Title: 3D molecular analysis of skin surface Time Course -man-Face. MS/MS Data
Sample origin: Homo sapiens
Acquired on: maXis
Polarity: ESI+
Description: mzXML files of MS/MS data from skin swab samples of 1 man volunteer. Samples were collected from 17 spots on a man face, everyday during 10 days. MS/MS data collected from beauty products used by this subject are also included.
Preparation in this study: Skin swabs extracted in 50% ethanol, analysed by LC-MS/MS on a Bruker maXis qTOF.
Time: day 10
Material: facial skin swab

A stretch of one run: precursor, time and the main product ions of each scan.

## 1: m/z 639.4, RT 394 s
ions <- data.frame(mass_to_charge = c(199.1, 227.1, 228.9, 274.2, 307.2, 308.9, 367.2, 389.8, 553.3, 639.4),
  height = c(24, 27, 24, 26, 24, 26, 24, 23, 23, 100))

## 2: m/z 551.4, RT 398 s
ions <- data.frame(mass_to_charge = c(111.0, 142.1, 199.1, 287.2, 367.1, 411.0, 465.2, 466.3, 467.3, 551.4),
  height = c(5, 5, 6, 7, 5, 5, 15, 5, 5, 100))

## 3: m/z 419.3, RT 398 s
ions <- data.frame(mass_to_charge = c(142.1, 274.7, 278.4, 333.7, 349.4, 380.9, 410.2, 417.3, 419.2, 419.3),
  height = c(16, 14, 12, 15, 12, 11, 16, 14, 12, 100))

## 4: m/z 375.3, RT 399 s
ions <- data.frame(mass_to_charge = c(144.0, 224.9, 240.2, 241.2, 295.9, 329.8, 366.2, 375.1, 375.2, 375.3),
  height = c(11, 11, 14, 16, 14, 13, 12, 12, 100, 12))

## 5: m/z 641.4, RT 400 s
ions <- data.frame(mass_to_charge = c(214.1, 226.9, 388.3, 480.8, 535.8, 553.3, 554.3, 562.4, 639.4, 641.1),
  height = c(21, 18, 17, 17, 16, 16, 20, 19, 100, 18))

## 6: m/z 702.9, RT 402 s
ions <- data.frame(mass_to_charge = c(204.1, 226.9, 299.2, 430.9, 467.2, 475.9, 501.0, 634.9, 643.8, 677.0),
  height = c(41, 54, 41, 100, 48, 43, 42, 45, 46, 51))

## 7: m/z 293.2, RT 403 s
ions <- data.frame(mass_to_charge = c(102.4, 147.1, 159.0, 164.1, 227.0, 231.5, 291.1, 291.2, 293.2, 293.2),
  height = c(13, 13, 26, 13, 33, 16, 14, 13, 100, 24))

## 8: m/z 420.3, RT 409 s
ions <- data.frame(mass_to_charge = c(175.3, 218.9, 275.2, 308.9, 347.7, 374.3, 411.0, 418.3, 420.3, 420.3),
  height = c(52, 45, 69, 55, 71, 66, 53, 51, 53, 100))

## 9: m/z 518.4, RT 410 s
ions <- data.frame(mass_to_charge = c(83.1, 134.2, 168.9, 171.1, 199.1, 261.6, 350.2, 377.0, 453.2, 518.4),
  height = c(22, 29, 28, 41, 37, 23, 19, 19, 26, 100))

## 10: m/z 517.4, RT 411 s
ions <- data.frame(mass_to_charge = c(103.8, 129.0, 130.3, 156.8, 214.3, 235.1, 243.9, 273.2, 452.3, 517.4),
  height = c(41, 30, 28, 36, 32, 35, 35, 36, 41, 100))

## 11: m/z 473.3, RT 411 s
ions <- data.frame(mass_to_charge = c(110.1, 183.1, 209.1, 270.0, 334.3, 387.2, 423.2, 471.8, 473.3, 473.3),
  height = c(21, 14, 16, 17, 17, 18, 17, 14, 14, 100))

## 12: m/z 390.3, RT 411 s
ions <- data.frame(mass_to_charge = c(149.0, 163.0, 252.5, 269.1, 294.2, 295.2, 329.3, 349.2, 378.7, 390.3),
  height = c(24, 26, 33, 32, 30, 30, 27, 23, 23, 100))

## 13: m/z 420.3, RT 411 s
ions <- data.frame(mass_to_charge = c(194.8, 215.6, 227.0, 290.1, 311.2, 350.2, 350.3, 418.3, 420.3, 420.3),
  height = c(33, 29, 35, 31, 21, 20, 25, 53, 100, 27))

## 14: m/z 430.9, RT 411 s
ions <- data.frame(mass_to_charge = c(155.9, 227.0, 279.1, 361.2, 369.2, 372.2, 429.3, 431.1, 431.2, 431.3),
  height = c(21, 90, 21, 22, 29, 24, 100, 22, 28, 20))

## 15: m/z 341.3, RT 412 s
ions <- data.frame(mass_to_charge = c(128.4, 150.2, 237.1, 273.0, 275.1, 303.1, 307.2, 341.2, 341.3, 341.4),
  height = c(13, 25, 22, 17, 14, 15, 15, 15, 100, 13))

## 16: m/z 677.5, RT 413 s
ions <- data.frame(mass_to_charge = c(221.9, 233.6, 349.2, 350.1, 350.3, 351.2, 351.2, 351.3, 675.5, 677.4),
  height = c(14, 12, 100, 16, 52, 11, 14, 16, 15, 14))

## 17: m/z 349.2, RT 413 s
ions <- data.frame(mass_to_charge = c(147.1, 188.6, 236.1, 297.7, 298.6, 304.3, 305.3, 309.2, 347.3, 349.2),
  height = c(8, 8, 8, 8, 9, 12, 10, 11, 9, 100))

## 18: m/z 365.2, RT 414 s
ions <- data.frame(mass_to_charge = c(222.0, 227.0, 242.9, 305.1, 309.2, 326.4, 347.3, 363.2, 365.1, 365.3),
  height = c(36, 26, 40, 22, 26, 50, 45, 38, 100, 34))

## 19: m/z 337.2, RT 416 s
ions <- data.frame(mass_to_charge = c(222.8, 271.0, 291.2, 298.2, 317.1, 320.9, 325.8, 337.1, 337.2, 337.2),
  height = c(12, 13, 11, 13, 12, 13, 11, 49, 100, 14))

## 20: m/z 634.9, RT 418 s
ions <- data.frame(mass_to_charge = c(159.0, 266.2, 362.9, 430.9, 432.9, 468.9, 588.9, 590.6, 604.9, 635.3),
  height = c(51, 52, 43, 100, 96, 39, 40, 47, 39, 42))

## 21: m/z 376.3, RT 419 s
ions <- data.frame(mass_to_charge = c(135.1, 145.9, 182.9, 226.9, 249.1, 294.2, 318.2, 329.2, 374.3, 376.3),
  height = c(15, 16, 12, 12, 14, 16, 12, 16, 14, 100))

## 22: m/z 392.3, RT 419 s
ions <- data.frame(mass_to_charge = c(149.0, 208.2, 228.2, 276.2, 278.1, 295.0, 374.3, 389.3, 392.2, 392.3),
  height = c(33, 19, 18, 27, 19, 19, 24, 19, 23, 100))

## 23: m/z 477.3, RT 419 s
ions <- data.frame(mass_to_charge = c(183.0, 250.2, 337.6, 407.0, 411.1, 420.1, 475.3, 475.4, 477.3),
  height = c(12, 43, 34, 35, 25, 5, 59, 100, 35))

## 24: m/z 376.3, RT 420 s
ions <- data.frame(mass_to_charge = c(161.1, 242.9, 302.2, 306.9, 310.1, 339.7, 374.3, 374.8, 376.2, 376.3),
  height = c(20, 23, 24, 22, 27, 23, 48, 30, 22, 100))

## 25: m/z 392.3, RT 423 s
ions <- data.frame(mass_to_charge = c(124.0, 206.8, 251.2, 276.2, 279.2, 331.2, 345.3, 349.2, 369.3, 392.3),
  height = c(25, 21, 21, 45, 19, 19, 20, 23, 20, 100))

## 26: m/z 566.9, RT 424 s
ions <- data.frame(mass_to_charge = c(147.1, 193.1, 227.0, 228.0, 270.3, 299.2, 362.9, 430.9, 431.1, 498.9),
  height = c(42, 57, 90, 50, 54, 39, 67, 100, 59, 43))

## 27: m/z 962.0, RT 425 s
ions <- data.frame(mass_to_charge = c(226.9, 320.9, 451.9, 610.9, 686.8, 702.9, 840.9, 941.3, 957.9, 960.0),
  height = c(32, 31, 39, 41, 31, 42, 40, 32, 52, 100))

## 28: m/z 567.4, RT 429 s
ions <- data.frame(mass_to_charge = c(193.1, 294.9, 352.9, 362.9, 430.9, 436.0, 491.3, 502.8, 564.5, 567.5),
  height = c(34, 47, 34, 63, 40, 33, 31, 35, 100, 34))

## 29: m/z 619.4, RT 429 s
ions <- data.frame(mass_to_charge = c(178.7, 227.0, 264.9, 271.4, 396.8, 478.3, 483.2, 570.9, 596.7, 619.4),
  height = c(38, 47, 45, 59, 30, 40, 36, 32, 54, 100))

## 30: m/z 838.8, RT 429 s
ions <- data.frame(mass_to_charge = c(133.5, 194.5, 226.9, 293.9, 430.9, 437.2, 498.9, 566.9, 702.9, 770.8),
  height = c(43, 45, 85, 48, 69, 41, 44, 63, 100, 49))

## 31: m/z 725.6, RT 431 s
ions <- data.frame(mass_to_charge = c(315.2, 315.2, 362.9, 374.3, 419.2, 429.3, 521.2, 613.1, 616.8, 722.5),
  height = c(16, 16, 21, 100, 20, 19, 19, 22, 16, 27))

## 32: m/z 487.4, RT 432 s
ions <- data.frame(mass_to_charge = c(201.1, 226.9, 233.1, 339.6, 396.4, 423.1, 452.3, 453.5, 485.1, 487.4),
  height = c(17, 13, 12, 14, 15, 12, 15, 14, 12, 100))

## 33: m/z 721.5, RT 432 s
ions <- data.frame(mass_to_charge = c(159.0, 227.0, 238.0, 301.2, 374.3, 386.6, 445.3, 515.9, 675.5, 721.5),
  height = c(58, 49, 47, 46, 48, 46, 51, 49, 53, 100))

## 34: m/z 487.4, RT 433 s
ions <- data.frame(mass_to_charge = c(105.7, 174.0, 354.9, 389.1, 419.9, 484.3, 485.1, 485.4, 487.1, 487.4),
  height = c(29, 26, 36, 17, 30, 16, 100, 32, 32, 71))

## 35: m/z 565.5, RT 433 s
ions <- data.frame(mass_to_charge = c(139.2, 227.0, 237.1, 294.9, 337.1, 362.9, 364.9, 430.9, 431.9, 565.5),
  height = c(96, 70, 55, 73, 76, 100, 58, 99, 61, 57))

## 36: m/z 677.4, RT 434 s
ions <- data.frame(mass_to_charge = c(273.2, 374.3, 376.3, 471.1, 631.4, 645.8, 650.9, 671.0, 677.4, 677.4),
  height = c(36, 27, 30, 30, 27, 29, 34, 32, 25, 100))

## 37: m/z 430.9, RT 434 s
ions <- data.frame(mass_to_charge = c(87.0, 159.0, 204.1, 226.9, 229.2, 363.9, 400.3, 429.3, 429.4, 431.2),
  height = c(35, 17, 26, 100, 31, 62, 30, 30, 26, 30))

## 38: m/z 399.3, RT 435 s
ions <- data.frame(mass_to_charge = c(126.6, 271.2, 288.2, 299.0, 304.0, 313.2, 314.9, 397.3, 399.3, 399.3),
  height = c(15, 19, 16, 16, 14, 16, 14, 20, 14, 100))

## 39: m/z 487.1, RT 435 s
ions <- data.frame(mass_to_charge = c(226.9, 291.9, 388.2, 418.0, 445.4, 485.1, 487.1, 487.1, 487.3, 487.4),
  height = c(19, 28, 22, 19, 29, 100, 51, 18, 23, 39))

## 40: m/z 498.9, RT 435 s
ions <- data.frame(mass_to_charge = c(96.4, 118.5, 159.0, 226.9, 227.9, 229.0, 289.9, 295.0, 362.9, 362.9),
  height = c(20, 9, 34, 100, 31, 31, 16, 27, 31, 27))

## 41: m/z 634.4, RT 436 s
ions <- data.frame(mass_to_charge = c(226.9, 231.2, 362.9, 378.3, 381.2, 414.8, 430.9, 587.4, 632.5, 634.4),
  height = c(36, 43, 71, 43, 41, 39, 100, 37, 49, 71))

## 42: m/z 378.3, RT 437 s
ions <- data.frame(mass_to_charge = c(137.9, 239.9, 243.5, 247.8, 267.2, 319.7, 371.5, 376.3, 378.2, 378.3),
  height = c(12, 16, 16, 16, 12, 16, 15, 12, 13, 100))

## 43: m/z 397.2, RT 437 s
ions <- data.frame(mass_to_charge = c(229.3, 306.4, 327.2, 377.2, 394.3, 394.3, 395.2, 395.3, 397.1, 397.3),
  height = c(58, 14, 51, 58, 91, 100, 81, 72, 63, 58))

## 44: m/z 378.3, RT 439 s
ions <- data.frame(mass_to_charge = c(150.1, 161.9, 232.1, 233.2, 342.7, 376.2, 376.3, 376.3, 376.8, 378.3),
  height = c(11, 8, 9, 9, 9, 14, 8, 12, 8, 100))

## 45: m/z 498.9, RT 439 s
ions <- data.frame(mass_to_charge = c(226.9, 273.2, 294.9, 320.9, 362.2, 362.9, 430.9, 454.6, 461.2, 499.1),
  height = c(100, 35, 32, 17, 48, 45, 50, 16, 38, 40))

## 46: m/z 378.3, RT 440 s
ions <- data.frame(mass_to_charge = c(126.7, 163.7, 222.1, 238.1, 243.9, 255.6, 281.7, 323.2, 357.1, 378.3),
  height = c(8, 8, 8, 8, 8, 8, 8, 8, 9, 100))

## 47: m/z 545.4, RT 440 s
ions <- data.frame(mass_to_charge = c(108.6, 271.0, 360.9, 473.3, 476.1, 507.5, 516.3, 518.4, 545.4, 545.5),
  height = c(5, 46, 28, 29, 38, 43, 33, 16, 100, 21))

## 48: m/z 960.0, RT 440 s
ions <- data.frame(mass_to_charge = c(362.9, 430.9, 561.8, 720.1, 748.3, 764.5, 822.7, 911.8, 956.6, 960.0),
  height = c(46, 37, 33, 33, 38, 39, 33, 40, 34, 100))

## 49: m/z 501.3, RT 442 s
ions <- data.frame(mass_to_charge = c(227.0, 227.9, 294.9, 362.9, 365.2, 385.8, 435.2, 473.4, 486.3, 501.3),
  height = c(58, 26, 28, 25, 32, 30, 26, 25, 39, 100))

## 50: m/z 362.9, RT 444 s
ions <- data.frame(mass_to_charge = c(159.0, 183.9, 226.9, 229.0, 230.2, 295.1, 360.2, 361.2, 361.3, 363.2),
  height = c(89, 33, 100, 57, 30, 72, 85, 65, 35, 85))

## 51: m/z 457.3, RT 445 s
ions <- data.frame(mass_to_charge = c(201.3, 256.3, 320.9, 347.1, 359.4, 418.9, 425.1, 433.2, 455.2, 457.3),
  height = c(14, 29, 18, 24, 29, 24, 17, 11, 23, 100))

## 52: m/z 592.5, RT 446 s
ions <- data.frame(mass_to_charge = c(128.1, 227.0, 298.3, 298.3, 298.4, 362.9, 369.2, 515.9, 590.4, 592.5),
  height = c(65, 43, 100, 45, 43, 43, 50, 46, 49, 98))

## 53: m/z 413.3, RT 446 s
ions <- data.frame(mass_to_charge = c(197.0, 208.9, 216.9, 249.1, 293.2, 304.3, 305.1, 317.9, 341.9, 413.3),
  height = c(4, 21, 26, 27, 30, 29, 21, 4, 15, 100))

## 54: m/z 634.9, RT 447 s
ions <- data.frame(mass_to_charge = c(159.0, 227.0, 286.0, 305.1, 362.9, 363.9, 430.9, 498.9, 633.4, 634.9),
  height = c(28, 26, 22, 24, 100, 23, 48, 73, 28, 22))

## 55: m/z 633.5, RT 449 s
ions <- data.frame(mass_to_charge = c(218.9, 226.9, 227.0, 259.1, 312.0, 362.9, 413.0, 430.9, 431.9, 633.5),
  height = c(32, 67, 50, 33, 33, 97, 48, 35, 40, 100))

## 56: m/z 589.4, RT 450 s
ions <- data.frame(mass_to_charge = c(159.0, 179.1, 258.9, 277.2, 298.3, 304.3, 338.1, 434.4, 436.9, 589.4),
  height = c(29, 25, 31, 25, 21, 21, 23, 28, 26, 100))

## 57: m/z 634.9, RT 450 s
ions <- data.frame(mass_to_charge = c(159.0, 227.0, 243.9, 296.6, 362.9, 365.2, 367.2, 430.9, 566.9, 634.5),
  height = c(32, 45, 27, 34, 49, 31, 26, 100, 27, 31))

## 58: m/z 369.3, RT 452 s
ions <- data.frame(mass_to_charge = c(161.1, 162.1, 219.8, 232.2, 300.2, 302.2, 325.6, 367.1, 367.1, 369.3),
  height = c(9, 25, 29, 28, 29, 30, 29, 29, 18, 100))

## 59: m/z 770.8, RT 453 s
ions <- data.frame(mass_to_charge = c(380.2, 424.9, 430.9, 435.1, 498.9, 515.2, 566.9, 659.6, 702.9, 750.1),
  height = c(26, 32, 28, 30, 100, 30, 69, 28, 30, 32))

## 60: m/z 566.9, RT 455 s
ions <- data.frame(mass_to_charge = c(118.9, 213.1, 227.0, 295.1, 304.1, 362.9, 430.9, 502.1, 564.3, 564.4),
  height = c(56, 53, 74, 60, 54, 100, 79, 65, 60, 63))

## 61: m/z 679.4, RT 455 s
ions <- data.frame(mass_to_charge = c(135.0, 174.9, 200.9, 232.9, 325.0, 407.0, 425.3, 531.4, 677.5, 679.4),
  height = c(54, 65, 47, 48, 60, 51, 46, 55, 48, 100))

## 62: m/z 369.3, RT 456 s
ions <- data.frame(mass_to_charge = c(208.0, 229.0, 263.1, 300.2, 301.2, 347.2, 367.2, 369.2, 369.3, 369.3),
  height = c(28, 15, 16, 18, 41, 20, 15, 22, 33, 100))

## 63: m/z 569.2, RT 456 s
ions <- data.frame(mass_to_charge = c(227.0, 259.0, 362.9, 369.2, 381.0, 427.3, 430.9, 567.3, 569.2, 569.3),
  height = c(34, 28, 38, 23, 24, 23, 51, 21, 100, 27))

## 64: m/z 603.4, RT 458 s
ions <- data.frame(mass_to_charge = c(112.1, 135.0, 230.9, 332.9, 333.9, 430.9, 457.3, 479.4, 597.0, 603.4),
  height = c(21, 24, 22, 23, 30, 20, 17, 22, 23, 100))

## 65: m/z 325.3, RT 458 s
ions <- data.frame(mass_to_charge = c(125.1, 214.8, 285.1, 323.1, 325.1, 325.2, 325.3),
  height = c(32, 18, 31, 25, 24, 23, 100))

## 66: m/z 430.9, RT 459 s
ions <- data.frame(mass_to_charge = c(88.8, 183.1, 227.0, 294.9, 295.2, 296.0, 364.9, 428.2, 428.3, 429.3),
  height = c(23, 23, 100, 23, 20, 29, 23, 30, 27, 22))

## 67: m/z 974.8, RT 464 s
ions <- data.frame(mass_to_charge = c(156.9, 159.0, 227.0, 285.2, 294.9, 350.3, 458.2, 884.3, 893.3, 909.8),
  height = c(42, 53, 100, 50, 57, 42, 48, 44, 42, 54))

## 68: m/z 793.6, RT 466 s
ions <- data.frame(mass_to_charge = c(110.3, 164.1, 173.8, 220.2, 266.2, 267.2, 408.3, 409.3, 775.7, 793.5),
  height = c(23, 23, 32, 23, 54, 24, 100, 36, 24, 38))

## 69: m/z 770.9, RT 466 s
ions <- data.frame(mass_to_charge = c(159.0, 227.0, 228.2, 251.2, 430.9, 498.9, 566.9, 634.9, 702.9, 702.9),
  height = c(61, 100, 42, 43, 90, 44, 46, 58, 51, 52))

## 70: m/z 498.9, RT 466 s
ions <- data.frame(mass_to_charge = c(145.2, 159.0, 226.9, 284.6, 294.9, 362.9, 388.9, 397.5, 430.9, 496.3),
  height = c(33, 39, 92, 38, 42, 100, 39, 38, 44, 66))

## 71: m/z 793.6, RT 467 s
ions <- data.frame(mass_to_charge = c(220.2, 226.9, 250.2, 299.0, 343.4, 406.3, 408.3, 409.3, 411.3, 793.5),
  height = c(28, 26, 40, 27, 25, 27, 100, 34, 34, 58))

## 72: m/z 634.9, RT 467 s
ions <- data.frame(mass_to_charge = c(226.9, 231.1, 263.1, 266.2, 362.9, 416.2, 430.9, 498.9, 609.7, 633.2),
  height = c(100, 31, 29, 36, 51, 29, 60, 27, 35, 32))

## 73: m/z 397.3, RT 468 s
ions <- data.frame(mass_to_charge = c(123.1, 200.9, 201.1, 203.6, 305.8, 368.4, 382.4, 395.3, 397.1, 397.3),
  height = c(57, 30, 47, 28, 19, 25, 42, 42, 20, 100))

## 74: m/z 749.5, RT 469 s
ions <- data.frame(mass_to_charge = c(173.0, 197.2, 493.2, 570.9, 615.8, 693.3, 703.5, 746.0, 749.2, 749.5),
  height = c(23, 21, 18, 20, 19, 23, 21, 23, 31, 100))

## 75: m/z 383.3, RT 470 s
ions <- data.frame(mass_to_charge = c(110.6, 129.1, 249.9, 295.2, 301.2, 313.2, 331.2, 331.3, 381.3, 383.3),
  height = c(28, 10, 29, 8, 21, 23, 24, 29, 86, 100))

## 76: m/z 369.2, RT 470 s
ions <- data.frame(mass_to_charge = c(147.1, 230.2, 295.7, 300.0, 301.2, 302.2, 303.2, 304.2, 320.9, 324.3),
  height = c(30, 28, 40, 15, 100, 48, 39, 19, 30, 19))

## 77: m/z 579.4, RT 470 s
ions <- data.frame(mass_to_charge = c(126.5, 299.8, 301.2, 306.9, 362.9, 378.9, 501.4, 577.1, 577.5, 579.4),
  height = c(53, 45, 33, 34, 42, 40, 49, 34, 33, 100))

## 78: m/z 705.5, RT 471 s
ions <- data.frame(mass_to_charge = c(77.6, 159.0, 294.9, 301.2, 362.9, 408.3, 430.9, 566.9, 619.4, 705.5),
  height = c(21, 24, 18, 14, 16, 14, 25, 23, 15, 100))

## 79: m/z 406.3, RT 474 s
ions <- data.frame(mass_to_charge = c(145.0, 150.1, 195.1, 221.2, 250.2, 278.1, 293.1, 360.3, 381.2, 406.3),
  height = c(8, 10, 8, 10, 23, 9, 8, 20, 9, 100))

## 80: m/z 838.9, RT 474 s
ions <- data.frame(mass_to_charge = c(159.0, 227.0, 294.9, 320.9, 430.9, 435.0, 500.4, 566.9, 634.9, 702.9),
  height = c(33, 100, 36, 25, 58, 39, 30, 78, 28, 61))

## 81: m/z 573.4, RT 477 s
ions <- data.frame(mass_to_charge = c(214.5, 219.2, 242.9, 264.2, 362.3, 367.2, 417.3, 437.2, 527.4, 573.4),
  height = c(26, 20, 20, 33, 23, 23, 17, 18, 18, 100))

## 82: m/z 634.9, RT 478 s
ions <- data.frame(mass_to_charge = c(226.9, 329.2, 337.0, 362.9, 390.3, 430.9, 430.9, 486.4, 512.3, 616.4),
  height = c(78, 41, 32, 100, 43, 40, 33, 33, 32, 31))

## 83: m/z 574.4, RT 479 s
ions <- data.frame(mass_to_charge = c(142.1, 316.2, 336.2, 352.9, 378.9, 426.7, 445.8, 508.3, 574.3, 574.4),
  height = c(79, 54, 77, 54, 62, 48, 54, 75, 87, 100))

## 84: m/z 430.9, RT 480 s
ions <- data.frame(mass_to_charge = c(91.0, 163.0, 227.0, 228.0, 330.5, 383.4, 387.2, 427.3, 430.8, 431.3),
  height = c(22, 22, 100, 24, 19, 20, 24, 21, 22, 19))

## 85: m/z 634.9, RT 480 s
ions <- data.frame(mass_to_charge = c(91.0, 159.0, 239.6, 294.9, 362.9, 364.9, 430.9, 498.9, 567.8, 632.4),
  height = c(38, 60, 32, 32, 36, 33, 57, 100, 34, 34))

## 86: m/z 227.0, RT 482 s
ions <- data.frame(mass_to_charge = c(91.0, 136.8, 144.0, 159.0, 161.0, 185.1, 187.1, 191.1, 209.2),
  height = c(31, 44, 46, 100, 39, 61, 44, 20, 68))

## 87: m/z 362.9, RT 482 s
ions <- data.frame(mass_to_charge = c(78.9, 159.0, 161.0, 227.0, 265.9, 268.3, 290.3, 360.2, 363.2, 363.3),
  height = c(26, 28, 28, 100, 26, 16, 23, 16, 16, 21))

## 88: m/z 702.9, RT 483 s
ions <- data.frame(mass_to_charge = c(159.0, 159.0, 227.0, 294.9, 362.9, 430.9, 431.9, 500.9, 566.9, 699.9),
  height = c(29, 28, 34, 36, 69, 100, 53, 28, 38, 40))

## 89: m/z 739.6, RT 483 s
ions <- data.frame(mass_to_charge = c(226.9, 256.4, 362.9, 381.3, 382.3, 383.3, 498.9, 606.9, 736.5, 739.3),
  height = c(49, 28, 23, 100, 57, 25, 24, 34, 35, 24))

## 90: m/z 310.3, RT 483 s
ions <- data.frame(mass_to_charge = c(135.1, 170.2, 217.2, 223.7, 242.9, 275.3, 290.1, 293.3, 310.3, 310.3),
  height = c(52, 35, 22, 6, 23, 31, 33, 37, 11, 100))

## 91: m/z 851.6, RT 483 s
ions <- data.frame(mass_to_charge = c(159.0, 226.9, 262.9, 369.2, 434.8, 806.8, 821.5, 847.1, 851.6, 851.9),
  height = c(61, 100, 54, 51, 53, 53, 54, 66, 72, 61))

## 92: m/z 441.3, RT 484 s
ions <- data.frame(mass_to_charge = c(153.5, 243.1, 253.4, 305.2, 330.0, 384.4, 399.2, 421.3, 438.8, 441.3),
  height = c(23, 26, 23, 20, 20, 24, 21, 21, 32, 100))

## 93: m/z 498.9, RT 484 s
ions <- data.frame(mass_to_charge = c(172.1, 204.0, 227.0, 320.9, 362.9, 388.8, 455.1, 455.2, 456.1, 457.1),
  height = c(28, 20, 100, 22, 42, 19, 32, 22, 21, 23))

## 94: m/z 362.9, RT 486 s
ions <- data.frame(mass_to_charge = c(75.4, 159.0, 181.2, 227.0, 342.3, 361.2, 361.3, 363.2, 363.3),
  height = c(25, 47, 24, 100, 24, 15, 20, 28, 17))

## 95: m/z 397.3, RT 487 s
ions <- data.frame(mass_to_charge = c(87.2, 219.0, 261.4, 342.8, 356.2, 357.1, 394.4, 395.3, 397.2, 397.3),
  height = c(22, 13, 22, 16, 19, 25, 17, 18, 17, 100))

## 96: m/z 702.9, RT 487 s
ions <- data.frame(mass_to_charge = c(159.0, 159.0, 227.0, 229.0, 362.9, 430.9, 461.3, 498.9, 566.9, 703.1),
  height = c(72, 48, 38, 30, 61, 100, 35, 34, 46, 31))

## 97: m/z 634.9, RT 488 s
ions <- data.frame(mass_to_charge = c(159.0, 227.0, 294.9, 362.9, 430.9, 431.0, 498.9, 503.8, 563.4, 566.9),
  height = c(47, 71, 41, 92, 100, 33, 38, 36, 36, 37))

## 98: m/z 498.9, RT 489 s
ions <- data.frame(mass_to_charge = c(226.8, 227.0, 228.0, 294.9, 300.2, 362.9, 437.2, 455.1, 457.1, 497.2),
  height = c(54, 100, 50, 34, 40, 98, 34, 38, 39, 35))

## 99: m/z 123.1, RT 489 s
ions <- data.frame(mass_to_charge = c(104.0, 121.1, 123.1),
  height = c(100, 83, 96))

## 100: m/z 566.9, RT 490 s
ions <- data.frame(mass_to_charge = c(107.5, 159.0, 175.1, 227.0, 235.1, 362.9, 363.9, 364.9, 430.9, 564.6),
  height = c(20, 21, 23, 96, 21, 63, 27, 21, 100, 31))
